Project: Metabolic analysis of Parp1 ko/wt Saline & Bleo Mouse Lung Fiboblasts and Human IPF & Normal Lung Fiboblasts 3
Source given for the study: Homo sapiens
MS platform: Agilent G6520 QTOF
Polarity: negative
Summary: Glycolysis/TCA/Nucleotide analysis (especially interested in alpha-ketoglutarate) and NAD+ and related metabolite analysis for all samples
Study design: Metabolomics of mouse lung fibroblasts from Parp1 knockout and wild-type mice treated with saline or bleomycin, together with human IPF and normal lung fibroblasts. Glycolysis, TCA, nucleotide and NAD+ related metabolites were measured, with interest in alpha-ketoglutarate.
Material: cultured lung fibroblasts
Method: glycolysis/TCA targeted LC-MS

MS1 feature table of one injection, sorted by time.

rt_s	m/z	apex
1724	723.494	6.4e2
1724	199.171	6.1e2
1724	130.086	6.1e2
1725	293.177	1.7e3
1725	258.918	1.1e3
1725	1046.013	6.4e2
1725	249.158	5.9e2
1725	1010.007	5.9e2
1726	325.014	1.0e3
1726	209.066	8.7e2
1728	312.174	1.1e3
1728	288.912	9.0e2
1728	250.038	6.1e2
1729	250.978	6.5e2
1730	723.486	7.6e2
1730	183.008	6.6e2
1730	351.217	6.3e2
1731	286.910	1.8e3
1731	339.030	7.9e2
1731	312.906	7.4e2
1732	312.170	1.1e3
1732	265.143	6.9e2
1732	316.058	6.7e2
1732	884.003	6.7e2
1732	132.995	6.5e2
1732	236.175	6.4e2
1732	423.094	6.0e2
1733	1008.015	7.5e2
1734	325.018	9.8e2
1734	305.018	7.9e2
1734	199.169	7.3e2
1734	234.920	6.9e2
1734	380.987	6.3e2
1734	336.897	5.9e2
1736	269.246	7.6e2
1736	435.081	6.8e2
1738	281.247	1.5e3
1738	274.051	1.3e3
1738	330.916	8.2e2
1739	737.489	6.6e2
1739	250.981	6.3e2
1740	263.052	1.6e3
1740	121.032	1.1e3
1740	280.984	7.2e2
1740	176.895	6.8e2
1741	345.089	8.5e2
1741	725.506	8.3e2
1741	316.063	6.3e2
1742	208.071	1.4e3
1742	177.041	8.1e2
1742	271.084	6.6e2
1743	171.136	1.5e3
1743	423.089	7.7e2
1743	209.069	6.2e2
1744	171.139	1.4e3
1744	417.070	9.7e2
1744	723.479	7.5e2
1745	299.004	7.1e2
1745	262.061	6.3e2
1746	712.482	6.2e2
1747	130.087	8.2e2
1748	312.174	1.3e3
1748	994.019	6.2e2
1748	709.944	6.0e2
1749	174.987	7.8e2
1749	1080.010	5.9e2
1749	710.966	5.9e2
1750	724.487	7.8e2
1750	155.945	6.9e2
1751	309.174	7.5e2
1752	263.052	1.2e3
1753	274.050	9.3e2
1754	284.266	1.5e3
1755	150.934	7.9e2
1755	711.475	7.1e2
1756	265.146	1.2e3
1756	1008.001	1.0e3
1756	312.908	7.8e2
1756	288.914	6.7e2
1757	223.021	7.2e2
1757	312.905	6.1e2
1758	271.159	8.0e2
1759	154.993	5.9e2
1760	305.023	6.7e2
1761	265.147	8.9e2
1761	117.018	6.5e2
1762	171.103	9.6e2
1762	723.486	8.3e2
1763	209.069	7.0e2
1763	357.931	6.0e2
1763	757.980	6.0e2
1764	312.171	1.1e3
1764	978.975	8.9e2
1764	339.025	7.3e2
1764	299.001	7.2e2
1764	603.958	6.0e2
1765	227.202	1.6e3
1765	1034.991	1.1e3
1765	276.045	6.2e2
1766	423.092	6.9e2
